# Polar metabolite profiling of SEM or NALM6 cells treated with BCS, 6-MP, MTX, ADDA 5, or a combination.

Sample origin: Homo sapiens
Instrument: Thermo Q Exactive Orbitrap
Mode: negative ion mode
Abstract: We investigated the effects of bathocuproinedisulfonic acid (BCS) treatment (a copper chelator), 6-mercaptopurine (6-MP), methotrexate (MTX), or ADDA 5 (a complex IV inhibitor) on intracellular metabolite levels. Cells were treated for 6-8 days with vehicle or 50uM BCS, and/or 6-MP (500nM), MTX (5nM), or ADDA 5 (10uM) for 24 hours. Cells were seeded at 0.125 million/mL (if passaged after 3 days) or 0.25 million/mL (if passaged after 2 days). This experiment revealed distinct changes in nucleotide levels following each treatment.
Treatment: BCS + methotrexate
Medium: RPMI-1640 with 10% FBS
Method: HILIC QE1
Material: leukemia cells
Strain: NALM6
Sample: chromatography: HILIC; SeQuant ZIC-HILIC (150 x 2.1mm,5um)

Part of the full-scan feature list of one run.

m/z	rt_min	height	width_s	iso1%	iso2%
248.974	0.08	2.7e6	4	-	-
73.017	0.10	4.4e6	12	-	-
248.974	0.30	7.5e5	6	-	-
293.176	0.33	3.7e5	7	-	-
73.017	0.40	3.9e6	4	-	-
94.981	0.43	2.5e6	7	-	-
80.965	0.43	1.7e6	10	-	-
146.966	0.43	6.9e5	6	-	-
105.019	0.48	2.4e6	42	-	-
257.982	0.48	5.5e5	6	16	21
85.004	0.50	1.2e6	40	-	-
76.988	0.58	3.4e6	27	-	-
103.004	0.58	1.1e6	38	-	-
94.981	0.65	2.8e6	6	-	-
80.965	0.65	1.7e6	6	-	-
257.982	0.65	5.3e5	3	16	-
364.991	0.65	3.5e5	18	-	-
76.988	0.70	2.2e6	10	-	-
248.974	0.73	3.7e5	10	-	-
396.961	0.75	4.9e5	10	18	-
128.035	0.75	5.3e6	34	-	-
94.981	0.75	3.5e6	10	3	3
80.965	0.75	1.9e6	10	-	-
88.988	0.75	1.4e6	156	-	-
85.004	0.75	1.3e6	15	-	-
293.176	0.75	6.3e5	12	21	-
146.966	0.75	6.3e5	15	-	-
172.958	0.75	5.2e5	10	-	-
257.982	0.78	8.7e5	5	13	18
76.988	0.90	2.2e6	6	-	-
103.004	1.16	1.3e6	31	-	-
88.004	1.16	1.2e6	45	-	-
73.017	1.30	3.8e6	8	-	-
115.004	1.43	1.5e6	45	4	-
94.981	1.57	3.7e6	16	-	-
128.036	1.60	5.3e6	44	-	-
484.307	1.89	3.4e6	8	23	-
883.536	1.89	2.0e6	6	-	-
810.531	1.89	1.6e6	6	-	-
834.531	1.89	1.2e6	6	-	-
655.308	1.91	1.2e6	8	-	-
534.304	1.91	9.2e5	8	-	-
482.757	1.91	7.7e5	6	-	-
626.272	1.91	7.2e5	8	-	-
456.275	1.91	4.3e5	8	-	-
265.029	1.95	6.2e6	4	-	-
454.970	1.95	6.1e6	4	-	-
425.995	1.95	5.4e6	4	-	-
245.972	1.95	5.3e6	3	-	-
654.304	1.95	5.2e6	8	-	-
307.990	1.95	4.7e6	4	8	-
325.185	1.95	4.6e6	5	16	-
311.169	1.95	3.7e6	5	11	-
394.007	1.95	3.6e6	7	-	-
275.980	1.95	3.4e6	4	-	-
438.992	1.95	3.1e6	4	-	-
549.961	1.95	3.1e6	4	-	-
447.135	1.95	3.1e6	4	-	-
308.982	1.95	2.9e6	4	-	-
265.148	1.95	2.9e6	5	11	-
276.988	1.95	2.5e6	4	-	-
410.002	1.95	2.5e6	6	-	-
281.249	1.95	2.1e6	3	23	-
482.255	1.95	1.6e6	6	28	-
259.985	1.95	1.6e6	4	-	-
339.201	1.95	1.5e6	6	-	-
297.154	1.95	1.3e6	6	-	-
395.001	1.95	1.1e6	4	-	-
366.983	1.95	9.2e5	8	-	-
305.019	1.95	8.8e5	6	-	-
261.967	1.95	8.7e5	5	-	-
434.310	1.95	8.5e5	10	-	-
303.233	1.95	8.1e5	6	30	-
312.291	1.95	7.7e5	6	-	-
287.983	1.95	7.1e5	8	-	-
253.218	1.95	6.5e5	8	-	-
184.979	1.95	6.1e5	8	-	-
297.244	1.95	5.9e5	6	-	-
299.260	1.95	5.8e5	8	-	-
426.988	1.95	5.4e5	14	-	-
298.943	1.95	5.3e5	5	-	-
284.260	1.95	5.1e5	12	-	-
321.002	1.95	5.0e5	10	-	-
328.286	1.95	5.0e5	8	-	-
535.307	1.95	4.9e5	5	-	-
318.980	1.95	4.9e5	8	-	-
393.769	1.95	4.4e5	8	-	-
412.000	1.95	4.3e5	8	-	-
108.022	1.95	4.2e5	44	-	-
473.283	1.95	4.1e5	5	-	-
389.065	1.95	4.0e5	6	-	-
288.017	1.95	3.9e5	7	-	-
228.205	1.95	3.7e5	7	-	-
635.971	1.95	3.5e5	6	-	-
689.153	1.97	4.2e5	8	-	-
280.102	1.97	3.8e5	8	-	-
265.029	2.00	7.1e6	3	10	5
152.989	2.00	5.1e6	11	16	-
275.980	2.00	4.2e6	3	-	-
276.988	2.00	3.8e6	3	-	-
